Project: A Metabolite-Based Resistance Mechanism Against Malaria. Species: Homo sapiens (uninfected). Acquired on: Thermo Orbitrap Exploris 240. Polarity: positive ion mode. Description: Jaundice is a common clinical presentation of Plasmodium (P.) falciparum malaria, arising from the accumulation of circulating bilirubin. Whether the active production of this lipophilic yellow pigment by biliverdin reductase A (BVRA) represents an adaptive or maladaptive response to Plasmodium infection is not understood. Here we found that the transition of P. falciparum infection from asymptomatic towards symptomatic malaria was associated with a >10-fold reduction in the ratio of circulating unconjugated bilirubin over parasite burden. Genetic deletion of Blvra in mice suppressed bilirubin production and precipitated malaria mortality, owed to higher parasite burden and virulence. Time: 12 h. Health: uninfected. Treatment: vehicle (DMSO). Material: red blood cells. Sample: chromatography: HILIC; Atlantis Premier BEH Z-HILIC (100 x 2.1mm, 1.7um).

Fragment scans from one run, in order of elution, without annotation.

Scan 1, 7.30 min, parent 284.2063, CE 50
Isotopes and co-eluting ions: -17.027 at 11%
tall, > 33 %	66.0265 / 53.6308 / 215.4663 / 76.7458

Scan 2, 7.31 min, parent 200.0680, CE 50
tall, > 33 %	3181.1658 / 1263.9657 / 443.8234 / 272.8881 / 703.7947

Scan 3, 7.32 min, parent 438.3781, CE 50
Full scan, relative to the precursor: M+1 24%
tall, > 33 %	89.0598 / 262.2073 / 106.0838 / 251.1972

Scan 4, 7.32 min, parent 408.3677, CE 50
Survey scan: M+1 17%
tall, > 33 %	273.2203 / 164.5623 / 60.7904 / 126.6538 / 144.1837

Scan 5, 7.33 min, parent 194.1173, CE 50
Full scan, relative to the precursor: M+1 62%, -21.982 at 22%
medium, 8–33 %	58.0650 / 107.0490
tall, > 33 %	135.0440 / 194.1178

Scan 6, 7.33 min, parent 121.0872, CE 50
short, ≤ 8 %	101.9370
medium, 8–33 %	121.0871
tall, > 33 %	74.0785

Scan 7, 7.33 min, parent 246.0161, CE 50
short, ≤ 8 %	50.5684
tall, > 33 %	84.9111

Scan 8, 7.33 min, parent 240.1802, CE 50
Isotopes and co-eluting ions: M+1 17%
tall, > 33 %	58.0649 / 63.8807 / 182.3563 / 182.3362 / 58.2651

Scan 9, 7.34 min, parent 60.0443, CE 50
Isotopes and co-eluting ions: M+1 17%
short, ≤ 8 %	42.0338 / 44.0495 / 44.8758 / 40.7189 / 57.9383
tall, > 33 %	60.0444 / 43.0178

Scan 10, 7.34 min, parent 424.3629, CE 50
tall, > 33 %	51.3054 / 54.3330

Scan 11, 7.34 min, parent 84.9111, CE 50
tall, > 33 %	84.9111

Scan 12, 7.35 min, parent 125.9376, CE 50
medium, 8–33 %	109.1619 / 120.6459 / 98.3491 / 102.9944 / 79.6716 / 58.6530
tall, > 33 %	84.9113

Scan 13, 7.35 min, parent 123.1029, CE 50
medium, 8–33 %	96.0443 / 78.0335
tall, > 33 %	76.0940 / 80.0495

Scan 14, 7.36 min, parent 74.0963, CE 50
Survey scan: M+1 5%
medium, 8–33 %	46.0651
tall, > 33 %	74.0964

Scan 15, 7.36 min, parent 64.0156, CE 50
tall, > 33 %	56.7159 / 54.0892

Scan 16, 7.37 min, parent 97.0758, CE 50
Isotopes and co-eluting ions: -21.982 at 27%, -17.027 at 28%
short, ≤ 8 %	51.0980
tall, > 33 %	97.0758

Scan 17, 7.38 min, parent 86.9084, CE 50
tall, > 33 %	86.9085

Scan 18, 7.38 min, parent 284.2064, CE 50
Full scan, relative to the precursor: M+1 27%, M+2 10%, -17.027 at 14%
tall, > 33 %	195.1294 / 280.7752 / 123.1472 / 66.0910

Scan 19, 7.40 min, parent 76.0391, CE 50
tall, > 33 %	52.0209

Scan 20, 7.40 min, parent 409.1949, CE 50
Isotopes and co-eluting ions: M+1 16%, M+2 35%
tall, > 33 %	191.3786 / 260.2658 / 202.0851 / 237.3300

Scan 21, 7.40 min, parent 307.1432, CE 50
tall, > 33 %	261.1366 / 187.0545 / 72.0839 / 284.8048 / 101.0209 / 259.1255 / 245.2027 / 82.9836

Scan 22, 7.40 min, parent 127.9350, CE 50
tall, > 33 %	86.9088 / 82.0654 / 84.0378

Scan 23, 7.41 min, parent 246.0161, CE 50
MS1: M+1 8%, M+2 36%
short, ≤ 8 %	229.0810 / 160.1824 / 205.2436 / 60.0811 / 228.9274
tall, > 33 %	84.9111

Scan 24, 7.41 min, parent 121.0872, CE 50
short, ≤ 8 %	74.6770 / 99.3172
medium, 8–33 %	121.0877
tall, > 33 %	74.0784

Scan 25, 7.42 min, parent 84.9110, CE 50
tall, > 33 %	84.9111

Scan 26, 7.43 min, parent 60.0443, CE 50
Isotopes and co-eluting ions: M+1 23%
short, ≤ 8 %	42.0338
medium, 8–33 %	43.0178
tall, > 33 %	60.0443

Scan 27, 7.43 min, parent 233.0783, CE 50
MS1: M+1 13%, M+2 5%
tall, > 33 %	67.3378 / 70.1026 / 85.2024 / 57.9804 / 59.2308 / 137.4213 / 68.7559 / 58.3107 / 207.4098 / 82.3474 / 53.7010

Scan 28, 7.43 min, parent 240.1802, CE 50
tall, > 33 %	95.7380 / 94.7883 / 108.0517 / 223.4864 / 173.6059 / 86.7659 / 83.1691 / 192.9994 / 52.6287 / 56.2781

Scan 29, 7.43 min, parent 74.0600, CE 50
short, ≤ 8 %	74.0599
tall, > 33 %	46.0651

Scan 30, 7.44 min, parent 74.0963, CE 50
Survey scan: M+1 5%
medium, 8–33 %	46.0650
tall, > 33 %	74.0963

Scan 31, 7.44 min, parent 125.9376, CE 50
medium, 8–33 %	89.5137 / 92.0430 / 90.2449 / 51.4497 / 108.3336 / 58.4220 / 45.5060
tall, > 33 %	84.9113

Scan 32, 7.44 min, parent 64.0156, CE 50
tall, > 33 %	53.5346 / 56.6874 / 59.0589 / 47.0073 / 42.2156 / 50.1920 / 46.5599 / 59.6127 / 50.6095 / 56.1598 / 62.0609 / 42.1531 / 43.4819 / 49.1586 / 43.8648 / 46.4696 / 50.6125 / 42.7130

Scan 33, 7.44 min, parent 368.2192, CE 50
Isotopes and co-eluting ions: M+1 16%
tall, > 33 %	104.5402 / 163.2178 / 127.5950 / 94.1604 / 68.4364 / 114.5222 / 301.1630 / 104.4500

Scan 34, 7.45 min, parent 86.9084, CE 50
short, ≤ 8 %	87.0918
tall, > 33 %	86.9085

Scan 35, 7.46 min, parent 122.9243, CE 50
medium, 8–33 %	89.9933
tall, > 33 %	76.0942 / 80.0497

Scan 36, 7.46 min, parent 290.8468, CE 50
short, ≤ 8 %	78.2854 / 59.7298 / 64.7080 / 67.2958 / 180.0997 / 172.3329 / 83.7906
medium, 8–33 %	53.0020 / 124.3946 / 76.6385
tall, > 33 %	122.9244

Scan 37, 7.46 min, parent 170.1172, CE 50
medium, 8–33 %	48.2503
tall, > 33 %	170.1175

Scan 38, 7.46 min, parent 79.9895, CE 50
tall, > 33 %	61.3187 / 71.8188

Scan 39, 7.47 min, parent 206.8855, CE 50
medium, 8–33 %	84.2397 / 64.3502 / 95.0010
tall, > 33 %	122.9246

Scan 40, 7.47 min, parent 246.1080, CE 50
short, ≤ 8 %	60.0808 / 58.0651 / 59.0731 / 246.1083 / 125.0350 / 184.8865 / 141.9857 / 58.9593
medium, 8–33 %	229.0817
tall, > 33 %	84.9111

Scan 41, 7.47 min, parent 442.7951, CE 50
tall, > 33 %	122.9248 / 343.2013 / 74.0180 / 263.8976

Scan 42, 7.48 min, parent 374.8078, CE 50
tall, > 33 %	122.9246 / 164.3557 / 90.2509

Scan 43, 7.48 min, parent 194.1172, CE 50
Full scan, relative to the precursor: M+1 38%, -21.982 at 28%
medium, 8–33 %	58.0651 / 107.0492 / 128.8596
tall, > 33 %	135.0440 / 194.1173

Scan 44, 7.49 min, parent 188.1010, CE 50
medium, 8–33 %	171.0745 / 58.0650
tall, > 33 %	142.0952 / 129.0647 / 125.0700

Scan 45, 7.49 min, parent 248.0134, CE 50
medium, 8–33 %	216.7461 / 100.5499 / 57.3908 / 123.0955 / 94.5268 / 145.2323 / 56.3158 / 81.2789 / 81.1806 / 124.2057
tall, > 33 %	86.9088

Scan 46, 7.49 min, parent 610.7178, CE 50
tall, > 33 %	590.0714 / 211.8731 / 179.3270 / 604.8917 / 142.3230

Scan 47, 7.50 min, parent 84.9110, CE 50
tall, > 33 %	84.9112

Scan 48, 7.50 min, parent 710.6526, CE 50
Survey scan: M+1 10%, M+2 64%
medium, 8–33 %	290.8445 / 102.8829 / 207.8596 / 88.9532
tall, > 33 %	122.9245 / 206.8850

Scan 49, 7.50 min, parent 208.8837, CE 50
tall, > 33 %	124.9227 / 93.9835 / 60.6816 / 116.7914 / 126.8164 / 168.8268 / 180.4070

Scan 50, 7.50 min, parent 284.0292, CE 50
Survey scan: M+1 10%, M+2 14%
tall, > 33 %	251.8051 / 138.2344 / 59.2220 / 181.3726 / 51.2930 / 103.8336 / 83.3358 / 176.2293 / 151.6475 / 61.3144

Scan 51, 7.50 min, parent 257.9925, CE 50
tall, > 33 %	228.4188 / 52.7774

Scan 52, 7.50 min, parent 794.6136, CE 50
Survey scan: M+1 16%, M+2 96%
short, ≤ 8 %	294.9463
medium, 8–33 %	179.1140
tall, > 33 %	122.9245 / 206.8848 / 290.8480

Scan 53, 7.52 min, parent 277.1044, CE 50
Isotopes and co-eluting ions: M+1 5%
tall, > 33 %	277.1068 / 210.5921 / 64.9119

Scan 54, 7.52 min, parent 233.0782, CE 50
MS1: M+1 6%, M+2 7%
tall, > 33 %	159.7954 / 194.3604 / 53.2342

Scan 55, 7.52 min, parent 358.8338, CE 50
tall, > 33 %	122.9252 / 101.2191 / 111.4222 / 102.0873 / 62.8740

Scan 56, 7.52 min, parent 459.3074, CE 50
short, ≤ 8 %	320.1298 / 56.9625 / 156.8245 / 208.2566 / 59.9492
medium, 8–33 %	206.8860 / 111.0973
tall, > 33 %	122.9244

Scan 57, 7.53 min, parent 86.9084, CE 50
short, ≤ 8 %	81.8717
tall, > 33 %	86.9085

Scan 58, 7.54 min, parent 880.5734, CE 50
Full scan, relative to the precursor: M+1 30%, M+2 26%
medium, 8–33 %	290.8477 / 124.9225 / 292.8454 / 208.8838 / 400.0092 / 254.7309
tall, > 33 %	122.9244 / 206.8850

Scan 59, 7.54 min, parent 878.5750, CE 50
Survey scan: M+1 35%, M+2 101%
short, ≤ 8 %	455.9413 / 708.7944 / 535.2980 / 464.8762 / 118.1216
tall, > 33 %	122.9245 / 206.8859 / 290.8474

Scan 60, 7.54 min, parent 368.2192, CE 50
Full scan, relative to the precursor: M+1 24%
tall, > 33 %	53.5656 / 200.3295 / 56.6291 / 175.8616
